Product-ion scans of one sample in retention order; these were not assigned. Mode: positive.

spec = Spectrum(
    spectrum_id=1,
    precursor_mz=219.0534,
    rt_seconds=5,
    msms=[(98.9714,1.00),(159.0252,0.40),(158.9891,0.12),(54.9854,0.05),(71.9504,0.02)]
)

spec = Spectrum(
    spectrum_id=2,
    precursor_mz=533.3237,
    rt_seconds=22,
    msms=[(286.9707,1.00),(270.8269,0.55),(450.9695,0.51),(204.9695,0.46),(368.9746,0.46),(294.8698,0.46),(112.8960,0.45),(434.8336,0.45),(114.8927,0.42),(462.2700,0.41),(292.8726,0.38),(498.2935,0.37),(450.8056,0.35),(480.2677,0.24)]
)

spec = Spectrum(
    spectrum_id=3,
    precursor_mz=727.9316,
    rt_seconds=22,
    msms=[(727.9332,1.00),(563.9271,0.37),(300.9451,0.29),(547.9495,0.29),(465.9483,0.21),(301.9464,0.17),(292.8725,0.17),(464.9495,0.16),(546.9515,0.13),(562.9268,0.13),(218.9419,0.12),(629.9620,0.12),(284.9713,0.12),(481.9285,0.11)]
)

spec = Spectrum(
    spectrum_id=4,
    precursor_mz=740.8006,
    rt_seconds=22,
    msms=[(740.7991,1.00),(576.9615,0.26),(292.8744,0.22),(294.8716,0.17),(658.7963,0.16),(560.8158,0.16),(642.6696,0.16),(316.9185,0.12),(314.9822,0.11),(112.8948,0.11),(300.9442,0.11),(270.8239,0.10),(560.9875,0.10),(494.7846,0.10)]
)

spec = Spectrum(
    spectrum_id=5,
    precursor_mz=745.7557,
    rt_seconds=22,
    msms=[(565.9249,1.00),(292.8739,0.69),(300.9493,0.59),(316.9241,0.59),(294.8740,0.54),(549.9379,0.50),(218.9424,0.48),(276.9023,0.45),(318.9136,0.45),(580.8900,0.42),(745.7657,0.39),(302.9478,0.39),(136.9388,0.38),(319.9229,0.35)]
)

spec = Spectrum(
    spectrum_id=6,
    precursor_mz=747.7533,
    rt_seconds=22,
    msms=[(292.8731,1.00),(649.9146,0.71),(485.9219,0.67),(649.9629,0.67),(316.9189,0.62),(480.9295,0.62),(551.9979,0.56),(583.9413,0.54),(496.9097,0.52),(208.0157,0.51),(567.9202,0.50),(136.9416,0.47),(300.9396,0.45),(218.9419,0.44)]
)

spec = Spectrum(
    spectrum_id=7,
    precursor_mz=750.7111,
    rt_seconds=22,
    msms=[(292.8746,1.00),(570.8306,0.68),(472.8551,0.59),(652.8328,0.53),(554.8564,0.46),(316.9196,0.27),(456.8800,0.21),(488.8293,0.18),(308.8478,0.15),(496.8966,0.12),(276.9013,0.12),(112.8947,0.11),(218.9424,0.10),(300.9453,0.10)]
)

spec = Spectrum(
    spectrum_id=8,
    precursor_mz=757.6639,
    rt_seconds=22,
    msms=[(292.8716,1.00),(136.9386,0.82),(318.9202,0.73),(498.9010,0.72),(300.9437,0.71),(316.9217,0.65),(112.8945,0.65),(757.6737,0.64),(577.8244,0.62),(294.8740,0.62),(659.8221,0.59),(218.9442,0.59),(496.8921,0.54),(294.8626,0.54)]
)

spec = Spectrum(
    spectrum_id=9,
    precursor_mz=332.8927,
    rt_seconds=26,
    msms=[(136.9401,1.00),(234.9183,0.84),(332.8945,0.40),(235.0581,0.03)]
)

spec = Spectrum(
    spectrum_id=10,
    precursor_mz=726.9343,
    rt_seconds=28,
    msms=[(726.9356,1.00),(425.1399,0.77),(300.9477,0.55),(464.9590,0.45),(666.7977,0.41),(546.9428,0.40),(284.9712,0.37),(448.9730,0.30),(562.9386,0.28),(628.8039,0.25),(563.2049,0.19),(136.9461,0.19),(218.9397,0.18),(382.9560,0.18)]
)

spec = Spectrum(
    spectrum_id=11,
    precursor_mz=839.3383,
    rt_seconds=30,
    msms=[(453.1636,1.00),(425.1333,0.49),(839.3315,0.13)]
)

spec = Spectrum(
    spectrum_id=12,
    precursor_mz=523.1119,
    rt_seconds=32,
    msms=[(425.1334,1.00),(441.1103,0.02),(463.0731,0.02)]
)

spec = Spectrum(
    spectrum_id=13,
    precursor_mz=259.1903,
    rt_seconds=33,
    msms=[(129.0557,1.00),(111.0445,0.40),(259.1937,0.39),(101.0619,0.39),(147.0663,0.30),(57.0735,0.13),(198.9518,0.07),(241.1827,0.07),(71.0886,0.07),(55.0608,0.06),(83.0504,0.06),(242.1819,0.05),(59.0551,0.04),(185.1258,0.03)]
)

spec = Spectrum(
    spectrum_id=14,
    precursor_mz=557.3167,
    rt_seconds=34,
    msms=[(143.1170,1.00),(497.1991,0.66),(557.3190,0.54),(143.1532,0.30),(372.2223,0.13),(363.1252,0.10),(437.1909,0.07),(475.1482,0.06),(273.0872,0.05),(101.1099,0.05),(133.0844,0.04),(540.3833,0.03),(229.0494,0.03),(475.1144,0.03)]
)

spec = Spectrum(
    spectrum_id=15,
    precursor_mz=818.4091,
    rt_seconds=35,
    msms=[(415.2100,1.00),(432.2363,0.55),(818.4046,0.35),(387.1793,0.29),(404.2048,0.17),(119.0858,0.11),(281.1399,0.05),(135.0808,0.03)]
)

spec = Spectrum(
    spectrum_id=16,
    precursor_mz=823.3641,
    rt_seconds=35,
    msms=[(437.1913,1.00),(823.3630,0.31),(409.1603,0.26),(453.1645,0.03)]
)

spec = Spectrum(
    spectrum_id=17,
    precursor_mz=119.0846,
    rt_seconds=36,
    msms=[(119.0874,1.00),(59.0526,0.48),(91.0559,0.30),(77.0412,0.15),(117.0708,0.11),(103.0546,0.09),(115.0565,0.08),(104.0615,0.08),(65.0415,0.08),(51.0261,0.06),(78.0471,0.06),(79.0556,0.05),(102.0499,0.02),(50.0246,0.02)]
)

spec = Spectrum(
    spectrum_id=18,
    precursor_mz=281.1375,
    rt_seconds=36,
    msms=[(135.0802,1.00),(281.1368,0.69),(107.0867,0.33),(69.0360,0.13),(147.0638,0.12),(91.0562,0.12),(129.0541,0.10),(133.0656,0.10),(111.0434,0.07),(119.0874,0.06),(85.0297,0.06),(161.0290,0.05),(105.0704,0.05),(83.0501,0.05)]
)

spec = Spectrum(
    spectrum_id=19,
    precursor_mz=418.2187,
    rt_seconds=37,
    msms=[(418.2192,1.00),(119.0865,0.52),(120.0896,0.43),(121.0916,0.13),(135.0814,0.06),(401.1953,0.05),(122.0973,0.05),(136.0843,0.04),(383.2181,0.04),(91.0552,0.03),(327.1548,0.02),(297.1199,0.02),(107.0889,0.02),(133.0651,0.02)]
)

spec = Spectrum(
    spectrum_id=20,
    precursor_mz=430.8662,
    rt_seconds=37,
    msms=[(297.1342,1.00),(133.0659,0.77),(279.1237,0.24),(119.0880,0.20),(135.0820,0.18),(415.2083,0.16),(151.0738,0.10),(414.1956,0.09),(105.0729,0.07),(414.2120,0.07),(413.1771,0.07),(297.2139,0.04),(293.1812,0.04),(119.0952,0.04)]
)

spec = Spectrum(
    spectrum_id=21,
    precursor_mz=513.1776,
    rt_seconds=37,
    msms=[(513.1785,1.00),(453.1598,0.29),(99.0928,0.05),(124.9914,0.04),(259.0624,0.03),(233.0469,0.03),(185.0122,0.03),(379.1072,0.02),(319.0841,0.02),(277.0747,0.02),(437.1949,0.02),(415.2096,0.02),(379.0897,0.02),(455.1628,0.02)]
)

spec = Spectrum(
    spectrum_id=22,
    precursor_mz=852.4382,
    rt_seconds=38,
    msms=[(437.1915,1.00),(438.1961,0.96)]
)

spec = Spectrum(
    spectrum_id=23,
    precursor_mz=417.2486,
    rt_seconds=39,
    msms=[(119.0860,1.00),(120.0891,0.65),(121.0929,0.18),(135.0802,0.09),(136.0838,0.06),(283.1443,0.03),(137.0850,0.03),(399.2094,0.03),(91.0561,0.03),(107.0864,0.02),(282.1415,0.02),(108.0910,0.02)]
)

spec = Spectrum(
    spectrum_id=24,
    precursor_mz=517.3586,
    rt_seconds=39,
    msms=[(102.1286,1.00),(103.1316,0.24),(416.2099,0.05),(418.2224,0.04),(100.1126,0.04),(60.0844,0.03),(101.1157,0.03),(103.0895,0.03),(119.0864,0.02),(515.6917,0.02)]
)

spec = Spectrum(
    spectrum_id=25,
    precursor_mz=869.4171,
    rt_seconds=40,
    msms=[(455.1656,1.00),(454.1686,0.67),(453.1647,0.48)]
)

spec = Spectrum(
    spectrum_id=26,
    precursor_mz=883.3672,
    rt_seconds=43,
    msms=[(469.1803,1.00),(453.1643,0.34),(437.1927,0.15),(468.1836,0.11),(455.1684,0.09),(467.1790,0.06),(454.1682,0.05),(515.3189,0.02)]
)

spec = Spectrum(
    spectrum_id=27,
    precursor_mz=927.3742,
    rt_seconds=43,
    msms=[(513.1763,1.00),(927.3737,0.69),(867.3566,0.38),(453.1605,0.31),(513.1208,0.18),(455.1631,0.05),(437.1919,0.04),(512.1268,0.04),(513.2363,0.04),(454.1646,0.03),(511.1249,0.03)]
)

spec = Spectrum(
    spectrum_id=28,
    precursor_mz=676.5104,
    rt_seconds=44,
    msms=[(676.5048,1.00),(616.1735,0.33),(659.4796,0.16),(290.2695,0.04),(438.1989,0.03),(437.1884,0.03),(175.1328,0.02),(117.0911,0.02),(233.1756,0.02),(453.1681,0.01),(350.2650,0.01),(59.0516,0.01),(415.2173,0.01),(176.1353,0.01)]
)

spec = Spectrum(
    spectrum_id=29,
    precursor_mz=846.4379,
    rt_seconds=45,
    msms=[(415.2096,1.00),(432.2368,0.25),(846.4377,0.13),(119.0862,0.11),(281.1382,0.08),(135.0807,0.03),(397.1990,0.02)]
)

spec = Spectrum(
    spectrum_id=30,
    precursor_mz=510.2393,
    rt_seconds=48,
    msms=[(493.2081,1.00),(451.1623,0.91),(510.2374,0.44),(395.1009,0.28),(331.1292,0.23),(387.1919,0.16),(433.1552,0.15),(377.0903,0.10),(430.3167,0.04),(339.0362,0.04),(450.1498,0.03),(175.0154,0.03),(321.0293,0.02),(165.0297,0.02)]
)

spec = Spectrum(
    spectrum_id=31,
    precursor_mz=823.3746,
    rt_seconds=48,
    msms=[(437.1903,1.00),(823.3712,0.56),(409.1679,0.31),(455.1672,0.15),(453.1664,0.12),(454.1685,0.07),(438.1935,0.05),(439.1985,0.03),(408.1859,0.03),(407.1805,0.02)]
)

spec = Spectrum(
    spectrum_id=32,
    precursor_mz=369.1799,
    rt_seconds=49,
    msms=[(313.1186,1.00),(369.1812,0.75),(257.0570,0.12),(83.0508,0.11),(173.0944,0.11),(175.0150,0.05),(133.0660,0.05),(145.1025,0.03),(227.0494,0.03),(219.0991,0.03),(147.1152,0.02),(334.2819,0.02)]
)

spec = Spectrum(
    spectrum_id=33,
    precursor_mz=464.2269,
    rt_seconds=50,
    msms=[(447.2047,1.00),(464.2270,0.11),(353.1914,0.10),(391.1429,0.07),(165.0293,0.06),(297.1292,0.04),(241.0609,0.02)]
)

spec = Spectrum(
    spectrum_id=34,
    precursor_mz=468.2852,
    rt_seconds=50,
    msms=[(184.0742,1.00),(283.1744,0.64),(100.1130,0.55),(451.3650,0.54),(451.1629,0.53),(239.1521,0.19),(133.0883,0.17),(331.1301,0.17),(450.2934,0.15),(177.1142,0.10),(408.1832,0.10),(89.0607,0.09),(125.0006,0.08),(395.1171,0.08)]
)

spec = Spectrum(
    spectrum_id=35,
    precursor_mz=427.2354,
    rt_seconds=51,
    msms=[(427.2343,1.00),(59.0629,0.28),(410.3188,0.16),(344.9883,0.09),(133.0829,0.07),(119.0846,0.05),(284.1761,0.04),(262.9843,0.04),(418.7945,0.03),(283.1788,0.03),(340.2144,0.02),(348.7184,0.02),(240.9830,0.02),(345.2386,0.01)]
)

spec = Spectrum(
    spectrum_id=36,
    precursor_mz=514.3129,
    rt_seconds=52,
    msms=[(514.3144,1.00),(100.1132,0.25),(415.2105,0.24),(119.0859,0.10),(497.3632,0.02),(135.0799,0.02),(83.0873,0.02),(281.1367,0.02),(371.2274,0.01),(454.1603,0.01),(295.1178,0.01),(512.6771,0.01),(55.0574,0.01),(133.0855,0.01)]
)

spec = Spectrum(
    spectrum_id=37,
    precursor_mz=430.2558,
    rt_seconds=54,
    msms=[(430.2576,1.00),(133.0645,0.64),(88.1134,0.51),(251.1274,0.46),(413.1935,0.24),(279.1203,0.11),(385.1973,0.07),(395.1928,0.04),(115.0746,0.03),(119.0850,0.03),(263.1303,0.02),(120.0900,0.02),(174.0915,0.02),(370.1893,0.02)]
)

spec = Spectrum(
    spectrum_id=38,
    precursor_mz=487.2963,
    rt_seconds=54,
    msms=[(487.2973,1.00),(88.1130,0.18),(427.1321,0.08),(89.1156,0.05),(59.0621,0.03),(100.1138,0.03),(470.2433,0.03),(102.1290,0.02),(470.1765,0.02),(470.2162,0.02),(407.3166,0.02),(251.1325,0.02),(278.9387,0.01),(103.1309,0.01)]
)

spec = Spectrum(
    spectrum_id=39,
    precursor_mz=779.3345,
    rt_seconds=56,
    msms=[(437.1897,1.00),(365.1356,0.67),(779.3399,0.25),(381.1101,0.10),(682.5381,0.08),(617.1780,0.03),(481.2450,0.03),(719.2473,0.02),(363.9792,0.02),(682.5584,0.02),(681.4230,0.02),(453.1596,0.02)]
)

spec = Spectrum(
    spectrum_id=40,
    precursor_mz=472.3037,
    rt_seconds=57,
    msms=[(472.3014,1.00),(88.1130,0.73),(427.2077,0.12),(455.3229,0.09),(303.1526,0.04),(412.1072,0.04),(119.0863,0.03),(133.0657,0.03),(102.1283,0.03),(352.1829,0.02),(88.0845,0.02),(321.1627,0.02),(134.0927,0.02)]
)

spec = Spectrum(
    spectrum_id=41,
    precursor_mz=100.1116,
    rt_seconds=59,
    msms=[(55.0576,1.00),(100.1142,0.81),(83.0870,0.77),(53.0400,0.04),(58.0693,0.02)]
)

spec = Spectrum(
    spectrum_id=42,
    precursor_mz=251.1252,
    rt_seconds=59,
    msms=[(133.0653,1.00),(149.0230,0.46),(251.1249,0.31),(181.0881,0.30),(177.0531,0.13),(105.0712,0.13),(135.0799,0.08),(79.0562,0.06),(139.0823,0.06),(191.0227,0.05),(83.0912,0.05),(233.1876,0.05),(102.1292,0.05),(215.1818,0.05)]
)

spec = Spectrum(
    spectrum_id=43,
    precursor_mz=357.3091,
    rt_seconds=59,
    msms=[(59.0639,1.00),(357.3130,0.64),(284.1095,0.43),(340.1817,0.21),(88.1124,0.21),(228.0469,0.19),(284.2328,0.16),(339.0073,0.12),(340.1638,0.11),(102.1306,0.11),(340.3170,0.09),(296.9259,0.08),(283.0989,0.08),(130.0721,0.07)]
)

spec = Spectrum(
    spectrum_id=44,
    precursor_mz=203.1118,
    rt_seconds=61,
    msms=[(82.9987,1.00),(143.0565,0.73),(101.0081,0.71),(203.1118,0.57),(102.0909,0.11),(157.1023,0.07),(143.0084,0.07),(120.9669,0.06),(111.0082,0.06),(161.0864,0.02),(141.0723,0.02)]
)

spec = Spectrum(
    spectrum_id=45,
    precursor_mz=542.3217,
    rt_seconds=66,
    msms=[(542.3209,1.00),(184.0724,0.17),(483.2449,0.13),(524.3107,0.07),(104.1077,0.03),(337.2719,0.03),(146.9809,0.03),(525.1771,0.02),(359.2548,0.01),(124.9992,0.01),(86.0980,0.01),(540.5953,0.01)]
)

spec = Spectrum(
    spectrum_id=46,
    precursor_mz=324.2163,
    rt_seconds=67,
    msms=[(324.2150,1.00),(279.1599,0.53),(149.0217,0.52),(205.0848,0.18),(279.0881,0.08),(282.1811,0.07),(307.1812,0.07),(223.0978,0.05),(265.1241,0.05),(307.2356,0.04),(264.1644,0.03),(289.2203,0.03),(57.0737,0.02),(201.0487,0.02)]
)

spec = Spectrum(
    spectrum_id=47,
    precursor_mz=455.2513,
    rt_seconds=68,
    msms=[(455.2538,1.00),(59.0627,0.48),(438.3502,0.02),(384.3312,0.02),(301.1426,0.01),(119.0875,0.01),(395.1014,0.01),(88.1103,0.01),(337.2019,0.01)]
)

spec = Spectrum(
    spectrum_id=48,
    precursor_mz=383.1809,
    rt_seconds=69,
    msms=[(301.1403,1.00),(133.0642,0.21),(322.9885,0.12),(249.1122,0.12),(231.1000,0.12),(383.1810,0.11),(131.0843,0.06),(159.1187,0.05),(233.1223,0.05),(353.1342,0.05),(348.2850,0.05),(323.1972,0.04),(129.0753,0.03),(366.3033,0.03)]
)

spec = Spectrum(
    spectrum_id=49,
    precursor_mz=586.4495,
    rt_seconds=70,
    msms=[(586.4484,1.00),(415.2523,0.18),(569.4193,0.07),(133.0855,0.06),(177.1118,0.03),(89.0604,0.03),(582.2974,0.03),(445.2321,0.02),(504.3014,0.02),(527.2241,0.02),(423.1866,0.02),(371.2211,0.01),(104.1084,0.01),(221.1368,0.01)]
)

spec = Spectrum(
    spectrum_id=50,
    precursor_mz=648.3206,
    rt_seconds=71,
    msms=[(648.3165,1.00),(566.3188,0.82),(507.2427,0.28),(485.1963,0.16),(588.3043,0.09),(590.3157,0.05),(531.2501,0.04),(646.2507,0.04),(547.3336,0.03),(588.2805,0.03),(104.1079,0.03),(520.3314,0.02),(203.0091,0.02),(262.0890,0.02)]
)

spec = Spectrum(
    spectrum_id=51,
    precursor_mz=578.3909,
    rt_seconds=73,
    msms=[(520.3380,1.00),(184.0734,0.16),(578.3891,0.14),(502.3271,0.06),(104.1076,0.02)]
)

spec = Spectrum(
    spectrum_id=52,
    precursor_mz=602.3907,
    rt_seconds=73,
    msms=[(544.3372,1.00),(602.3873,0.13),(184.0726,0.12),(526.3270,0.06),(104.1087,0.02)]
)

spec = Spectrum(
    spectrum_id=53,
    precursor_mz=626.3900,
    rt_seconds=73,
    msms=[(568.3366,1.00),(626.3881,0.12),(184.0725,0.09),(550.3254,0.06),(104.1077,0.03),(566.3039,0.03)]
)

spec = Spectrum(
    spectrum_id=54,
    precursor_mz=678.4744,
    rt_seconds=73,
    msms=[(678.4738,1.00),(618.1792,0.19),(661.4473,0.14),(618.2996,0.11),(291.2306,0.04),(616.2088,0.03),(558.2821,0.03),(618.2620,0.02),(618.2177,0.02),(502.2566,0.02),(247.2059,0.02),(133.0880,0.02),(539.3044,0.02),(175.1060,0.01)]
)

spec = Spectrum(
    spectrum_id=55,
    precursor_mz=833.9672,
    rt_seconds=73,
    msms=[(833.9603,1.00),(542.3116,0.75),(558.2924,0.70),(582.2941,0.64),(483.2531,0.32),(606.3028,0.31),(566.3339,0.28),(523.2170,0.28),(590.3118,0.25),(566.3044,0.22),(543.3265,0.15),(531.2285,0.15),(803.9781,0.12),(104.1070,0.11)]
)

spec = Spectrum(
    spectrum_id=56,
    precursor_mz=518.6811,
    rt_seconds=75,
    msms=[(184.0738,1.00),(104.1093,0.27),(166.0637,0.27),(502.3203,0.20),(496.7665,0.13),(483.3317,0.13),(483.3503,0.13),(119.0842,0.06)]
)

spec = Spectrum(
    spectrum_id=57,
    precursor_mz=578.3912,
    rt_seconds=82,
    msms=[(520.3379,1.00),(578.3896,0.15),(184.0729,0.11),(502.3273,0.07),(104.1075,0.03)]
)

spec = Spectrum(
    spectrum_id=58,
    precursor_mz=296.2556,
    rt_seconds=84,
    msms=[(296.2560,1.00),(149.0236,0.94),(254.1535,0.24),(279.2358,0.23),(279.1636,0.19),(261.2263,0.15),(279.1873,0.12),(166.0110,0.11),(184.0220,0.11),(240.0826,0.11),(279.2212,0.09),(121.0317,0.08),(198.0881,0.06),(84.0832,0.06)]
)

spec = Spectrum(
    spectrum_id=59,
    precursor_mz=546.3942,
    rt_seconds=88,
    msms=[(184.0728,1.00),(528.3432,0.41),(104.1075,0.17),(529.3715,0.05),(124.9996,0.04),(86.0965,0.04),(544.6156,0.02),(258.1082,0.02),(363.2889,0.02)]
)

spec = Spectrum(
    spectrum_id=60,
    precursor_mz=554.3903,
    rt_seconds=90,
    msms=[(496.3384,1.00),(184.0735,0.16),(554.3910,0.13),(478.3276,0.08),(104.1082,0.03)]
)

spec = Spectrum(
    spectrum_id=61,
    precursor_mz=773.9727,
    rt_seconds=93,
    msms=[(534.2922,1.00),(518.3203,0.44),(773.9708,0.22),(459.2466,0.16),(475.2157,0.10),(104.1091,0.04),(611.1707,0.04),(714.2724,0.04),(519.3134,0.02)]
)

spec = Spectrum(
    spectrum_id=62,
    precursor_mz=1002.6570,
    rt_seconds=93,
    msms=[(1002.6515,1.00),(991.6658,0.25),(496.3383,0.07),(518.3180,0.04),(754.9800,0.01),(510.3537,0.01),(459.2439,0.01),(478.3238,0.01),(999.4421,0.01),(104.1077,0.01),(184.0728,0.01),(910.5464,0.01)]
)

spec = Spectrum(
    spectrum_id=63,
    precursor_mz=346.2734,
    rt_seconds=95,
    msms=[(346.2719,1.00),(329.0039,0.24),(98.9835,0.13),(252.9952,0.09),(174.9912,0.07),(176.9885,0.04),(329.0872,0.03),(251.0016,0.02),(329.2448,0.02),(145.1010,0.02),(131.0842,0.01),(311.1875,0.01),(229.9970,0.01),(295.1874,0.01)]
)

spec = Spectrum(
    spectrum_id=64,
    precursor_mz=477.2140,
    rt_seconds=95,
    msms=[(435.1674,1.00),(477.2147,0.64),(229.0009,0.52),(183.0401,0.22),(165.0293,0.13),(379.1071,0.12),(434.2350,0.07),(117.0105,0.04),(147.0185,0.04),(416.2262,0.03),(417.1609,0.03),(314.2762,0.03),(159.0211,0.02),(460.2982,0.02)]
)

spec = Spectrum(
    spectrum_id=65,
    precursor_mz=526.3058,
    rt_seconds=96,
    msms=[(526.2994,1.00),(518.3189,0.67),(459.2466,0.28),(104.1069,0.16),(475.2177,0.10),(184.0715,0.08),(327.2014,0.08),(509.3959,0.08),(466.1456,0.07),(203.0058,0.06),(313.2702,0.06),(262.0778,0.05),(508.3503,0.05),(186.0769,0.05)]
)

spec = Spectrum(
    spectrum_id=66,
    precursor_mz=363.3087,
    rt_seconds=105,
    msms=[(363.3081,1.00),(195.1208,0.81),(303.2155,0.35),(242.9834,0.33),(89.0642,0.16),(133.0857,0.14),(251.0380,0.13),(242.9391,0.09),(59.0632,0.07),(220.0708,0.07),(171.1151,0.06),(241.0213,0.06),(241.1013,0.04),(169.0920,0.03)]
)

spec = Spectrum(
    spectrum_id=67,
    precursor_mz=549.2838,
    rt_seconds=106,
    msms=[(184.0722,1.00),(59.0632,0.66),(490.2404,0.56),(185.0765,0.25),(531.3563,0.18),(162.9564,0.17),(489.2256,0.13),(104.1075,0.10),(547.5422,0.10),(435.1656,0.10),(505.3491,0.09),(532.1907,0.08),(519.2386,0.07),(429.2223,0.07)]
)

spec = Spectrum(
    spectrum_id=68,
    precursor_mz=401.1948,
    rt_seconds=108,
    msms=[(401.1964,1.00),(281.1789,0.17),(341.1871,0.11),(341.0939,0.07),(343.1869,0.03),(341.1171,0.02),(383.3363,0.02),(343.2011,0.02),(88.1143,0.01),(83.0818,0.01)]
)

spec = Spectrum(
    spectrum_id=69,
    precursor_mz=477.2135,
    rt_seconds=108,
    msms=[(435.1666,1.00),(477.2124,0.96),(229.0030,0.49),(183.0410,0.24),(417.1512,0.12),(165.0323,0.11),(379.1066,0.11),(117.0089,0.08),(147.0200,0.05),(319.1968,0.04),(271.0463,0.03),(442.3306,0.03),(417.1989,0.02)]
)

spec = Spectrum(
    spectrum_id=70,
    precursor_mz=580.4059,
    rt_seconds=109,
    msms=[(522.3533,1.00),(580.4045,0.16),(184.0731,0.11),(504.3425,0.07),(104.1078,0.02)]
)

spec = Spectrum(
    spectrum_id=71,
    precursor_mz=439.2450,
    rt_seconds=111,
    msms=[(319.1933,1.00),(439.2455,0.24),(379.2151,0.16),(135.0811,0.02),(263.1286,0.02)]
)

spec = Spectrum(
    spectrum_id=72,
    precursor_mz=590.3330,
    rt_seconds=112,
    msms=[(590.3248,1.00),(435.1678,0.76),(491.2307,0.17),(229.0014,0.16),(532.3351,0.15),(473.2630,0.08),(379.1039,0.04),(100.1125,0.04),(183.0405,0.03),(165.0306,0.02),(433.7722,0.02),(531.2447,0.02)]
)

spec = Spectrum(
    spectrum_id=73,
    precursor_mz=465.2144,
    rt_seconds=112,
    msms=[(235.1469,1.00),(331.1440,0.46),(465.2152,0.33),(220.1236,0.30),(237.1620,0.19),(281.1075,0.11),(223.1476,0.11),(119.0872,0.10),(313.1344,0.08),(197.0729,0.07),(225.0659,0.07),(299.1194,0.04),(131.0843,0.04),(259.0118,0.04)]
)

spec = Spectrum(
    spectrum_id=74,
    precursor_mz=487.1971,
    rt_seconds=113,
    msms=[(487.1977,1.00),(219.0541,0.12),(353.1310,0.08),(428.2823,0.01),(427.2592,0.01),(88.1140,0.01)]
)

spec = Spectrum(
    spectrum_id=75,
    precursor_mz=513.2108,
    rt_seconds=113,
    msms=[(457.1494,1.00),(513.2097,0.49),(495.3512,0.05),(184.0730,0.04),(186.0759,0.03),(185.0728,0.02)]
)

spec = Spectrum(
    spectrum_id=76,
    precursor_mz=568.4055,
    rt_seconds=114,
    msms=[(510.3530,1.00),(568.4059,0.14),(184.0730,0.12),(492.3417,0.08),(104.1081,0.02)]
)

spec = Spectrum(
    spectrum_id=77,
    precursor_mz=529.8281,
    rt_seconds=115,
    msms=[(529.8284,1.00),(104.1093,0.09),(492.3432,0.08),(493.3423,0.07),(500.2926,0.05),(445.1960,0.03),(329.2058,0.03),(492.2801,0.02),(330.2044,0.02),(162.9468,0.02),(316.9514,0.02),(260.9267,0.02),(86.0956,0.01),(328.2025,0.01)]
)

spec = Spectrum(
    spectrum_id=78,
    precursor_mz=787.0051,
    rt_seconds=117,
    msms=[(532.3348,1.00),(787.0075,0.28),(473.2620,0.22)]
)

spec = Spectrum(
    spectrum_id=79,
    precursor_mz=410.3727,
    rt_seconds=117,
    msms=[(410.3734,1.00),(59.0620,0.46),(165.0912,0.09),(294.2157,0.05),(177.0879,0.05),(152.0804,0.05),(266.1863,0.04),(57.0753,0.04),(252.1864,0.04),(375.2518,0.04),(216.1519,0.04),(71.0860,0.03),(180.1072,0.03),(191.1081,0.03)]
)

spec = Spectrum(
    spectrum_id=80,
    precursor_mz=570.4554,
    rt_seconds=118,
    msms=[(570.4537,1.00),(371.2267,0.67),(133.0861,0.17),(553.4292,0.14),(177.1118,0.11),(89.0610,0.08),(512.3601,0.06),(511.2767,0.04),(327.2009,0.04),(221.1385,0.03),(283.1749,0.02),(265.1639,0.02)]
)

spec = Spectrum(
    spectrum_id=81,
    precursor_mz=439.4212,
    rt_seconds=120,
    msms=[(239.1481,1.00),(422.3555,0.76),(240.1530,0.74),(133.0864,0.29),(89.0615,0.18),(88.1133,0.12),(134.0891,0.09),(177.1114,0.06),(90.0652,0.04),(178.1170,0.04),(195.1225,0.03),(151.0976,0.03),(319.1954,0.03),(421.3485,0.02)]
)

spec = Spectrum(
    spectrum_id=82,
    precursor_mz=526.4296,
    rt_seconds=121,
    msms=[(526.4277,1.00),(327.2004,0.85),(133.0863,0.28),(509.4022,0.22),(177.1123,0.14),(89.0611,0.12),(509.1824,0.08),(221.1380,0.04),(283.1747,0.04),(239.1483,0.04),(453.1200,0.03)]
)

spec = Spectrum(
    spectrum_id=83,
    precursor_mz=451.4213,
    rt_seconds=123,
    msms=[(434.1565,1.00),(352.3194,0.34),(451.4261,0.29),(100.1135,0.10),(335.2906,0.09),(378.0936,0.07),(244.9983,0.04),(433.1516,0.03),(322.0348,0.02)]
)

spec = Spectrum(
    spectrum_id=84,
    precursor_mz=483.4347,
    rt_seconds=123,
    msms=[(283.1747,1.00),(284.1780,0.94),(466.3803,0.61),(133.0858,0.30),(89.0606,0.21),(177.1119,0.15),(134.0897,0.09),(178.1151,0.08),(90.0642,0.04),(239.1489,0.04),(195.1204,0.03),(240.1507,0.03)]
)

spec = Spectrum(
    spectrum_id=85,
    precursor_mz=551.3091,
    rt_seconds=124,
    msms=[(534.2809,1.00),(551.3070,0.28),(119.0854,0.14),(120.0888,0.10),(491.2197,0.06),(400.2112,0.04),(533.2756,0.04),(378.0923,0.03),(133.0659,0.03),(379.0957,0.03),(414.1868,0.03),(264.1305,0.03),(399.2070,0.03),(121.0939,0.03)]
)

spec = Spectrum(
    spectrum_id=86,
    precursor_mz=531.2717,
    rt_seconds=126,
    msms=[(531.2705,1.00),(119.0860,0.67),(133.0650,0.15),(397.2000,0.13),(411.1775,0.10),(263.1267,0.07),(307.1171,0.06),(235.1472,0.04),(243.1004,0.03),(237.1617,0.02),(472.2963,0.01),(261.1144,0.01)]
)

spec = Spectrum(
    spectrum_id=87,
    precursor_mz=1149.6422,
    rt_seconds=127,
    msms=[(619.3796,1.00),(618.3737,0.72),(88.1147,0.04),(546.3535,0.03)]
)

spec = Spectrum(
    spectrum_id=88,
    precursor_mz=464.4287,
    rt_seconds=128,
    msms=[(464.4295,1.00),(88.1133,0.68),(292.3006,0.12),(310.3104,0.11),(446.3005,0.09),(171.1383,0.05),(390.2780,0.05),(341.0115,0.04),(431.0765,0.02),(446.3212,0.02),(404.1840,0.02),(298.0788,0.02),(221.1293,0.02),(173.0194,0.02)]
)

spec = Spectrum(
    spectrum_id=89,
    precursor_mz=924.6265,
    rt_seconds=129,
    msms=[(394.3520,1.00),(377.3250,0.56),(195.1230,0.27),(924.6187,0.16),(546.3533,0.05),(531.2761,0.04),(548.3070,0.03),(864.5922,0.03)]
)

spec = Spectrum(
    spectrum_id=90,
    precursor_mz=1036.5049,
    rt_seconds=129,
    msms=[(531.2728,1.00),(1036.5062,0.47),(548.2990,0.47),(397.2011,0.06),(119.0855,0.04),(411.1793,0.03),(547.2720,0.03),(263.1269,0.02)]
)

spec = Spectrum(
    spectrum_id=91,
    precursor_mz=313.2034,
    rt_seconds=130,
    msms=[(295.1926,1.00),(149.0227,0.39),(91.0554,0.28),(205.0851,0.10),(313.2080,0.07),(296.1858,0.05),(296.2258,0.03)]
)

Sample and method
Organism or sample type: Rattus norvegicus
Run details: sex: Female; method: RP LC-QTOF; material: plasma; treatment: untrained control; time: 106 week of age; strain: high responder to training (HRT)
Data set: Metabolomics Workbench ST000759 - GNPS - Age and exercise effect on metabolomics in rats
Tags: Metabolomics Workbench, ST000759, MS analysis
